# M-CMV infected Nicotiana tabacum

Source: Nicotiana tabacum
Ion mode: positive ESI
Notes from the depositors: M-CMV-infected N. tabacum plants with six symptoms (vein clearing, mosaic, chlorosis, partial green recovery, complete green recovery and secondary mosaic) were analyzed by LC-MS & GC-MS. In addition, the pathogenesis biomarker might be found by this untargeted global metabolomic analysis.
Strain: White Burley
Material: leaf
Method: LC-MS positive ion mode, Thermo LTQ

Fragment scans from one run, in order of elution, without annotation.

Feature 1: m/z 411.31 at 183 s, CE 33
(175.11,9)
(185.16,8)
(201.07,39)
(203.21,88)
(231.17,18)
(249.10,64)
(250.22,9)
(327.17,49)
(328.30,12)
(351.31,9)
(355.25,100)
(356.19,23)
(393.43,82)
(394.42,20)

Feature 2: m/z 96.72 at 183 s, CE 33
(95.83,62)
(96.95,100)

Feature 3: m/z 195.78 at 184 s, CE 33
(162.94,13)
(163.90,100)
(177.07,9)
(178.03,9)
(181.96,4)

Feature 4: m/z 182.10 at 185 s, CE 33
(82.94,3)
(99.96,61)
(104.96,4)
(133.02,47)
(133.95,100)
(135.02,40)
(136.12,8)
(149.01,13)
(149.91,27)
(161.93,4)
(163.02,18)
(164.09,17)
(164.99,8)
(167.70,6)

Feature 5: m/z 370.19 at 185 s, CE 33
(159.10,3)
(176.90,19)
(327.49,3)
(335.19,100)
(352.46,20)
(353.12,36)

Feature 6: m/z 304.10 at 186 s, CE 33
(199.12,23)
(286.37,22)
(286.98,100)

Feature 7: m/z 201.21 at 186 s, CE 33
(183.13,5)
(184.16,100)

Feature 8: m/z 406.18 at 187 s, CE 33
(227.08,15)
(374.14,100)
(375.23,20)
(388.31,4)
(389.05,4)

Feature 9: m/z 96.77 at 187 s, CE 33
(68.89,1)
(96.86,100)

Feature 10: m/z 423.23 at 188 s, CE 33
(261.17,100)
(262.17,10)

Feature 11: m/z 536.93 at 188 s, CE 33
(281.24,8)
(282.16,3)
(298.74,4)
(301.14,7)
(343.12,70)
(357.29,10)
(375.14,84)
(503.21,8)
(504.45,6)
(505.25,9)
(519.22,100)
(520.16,5)

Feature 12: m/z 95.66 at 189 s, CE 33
(81.06,1)
(95.85,100)

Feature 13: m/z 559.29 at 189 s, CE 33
(483.39,4)
(485.32,4)
(527.38,100)
(528.42,25)
(541.27,8)

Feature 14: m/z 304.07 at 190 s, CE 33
(198.57,4)
(199.20,19)
(285.24,5)
(286.36,23)
(286.96,100)

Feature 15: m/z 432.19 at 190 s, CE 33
(157.07,5)
(199.12,33)
(201.22,6)
(217.08,100)
(219.10,5)
(235.11,34)
(361.30,4)
(379.25,8)
(395.80,4)
(396.71,5)
(397.40,3)
(413.17,13)
(414.14,28)
(415.20,7)

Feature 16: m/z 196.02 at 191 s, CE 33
(163.18,17)
(163.99,100)
(177.12,7)
(178.06,5)
(179.04,4)
(181.69,5)

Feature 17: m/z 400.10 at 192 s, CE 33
(126.99,3)
(145.05,10)
(163.01,20)
(216.95,5)
(221.10,3)
(238.18,61)
(239.23,3)
(241.03,8)
(250.96,53)
(258.97,43)
(277.02,13)
(294.95,100)
(372.34,3)
(382.82,15)

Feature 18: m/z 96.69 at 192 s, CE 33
(95.81,66)
(96.97,100)

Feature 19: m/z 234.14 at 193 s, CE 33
(217.14,100)

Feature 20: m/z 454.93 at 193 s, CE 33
(239.10,100)

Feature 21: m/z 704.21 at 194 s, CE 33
(524.32,40)
(542.32,19)
(654.42,5)
(686.30,100)

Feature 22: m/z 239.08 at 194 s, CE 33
(133.12,16)
(139.19,8)
(164.99,8)
(193.15,11)
(194.15,16)
(196.03,9)
(197.32,20)
(203.15,16)
(206.06,17)
(206.94,13)
(211.28,8)
(219.90,12)
(221.20,100)
(222.17,11)

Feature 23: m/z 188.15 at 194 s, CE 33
(170.03,100)

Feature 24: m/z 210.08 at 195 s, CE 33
(133.93,18)
(135.01,14)
(151.14,29)
(153.19,7)
(164.12,11)
(165.10,6)
(167.10,26)
(173.06,7)
(176.99,73)
(177.88,100)
(181.13,10)
(191.17,33)
(192.18,36)
(193.03,57)

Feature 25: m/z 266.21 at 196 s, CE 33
(231.14,100)

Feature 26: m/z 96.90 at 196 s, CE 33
(95.86,65)
(96.94,100)

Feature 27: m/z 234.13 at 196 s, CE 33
(216.99,100)

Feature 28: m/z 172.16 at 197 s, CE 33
(152.99,3)
(154.22,10)
(155.03,100)

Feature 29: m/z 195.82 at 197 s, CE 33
(163.09,17)
(163.96,100)
(177.10,10)
(178.05,6)
(181.72,6)

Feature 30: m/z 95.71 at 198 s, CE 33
(94.89,90)
(95.89,100)
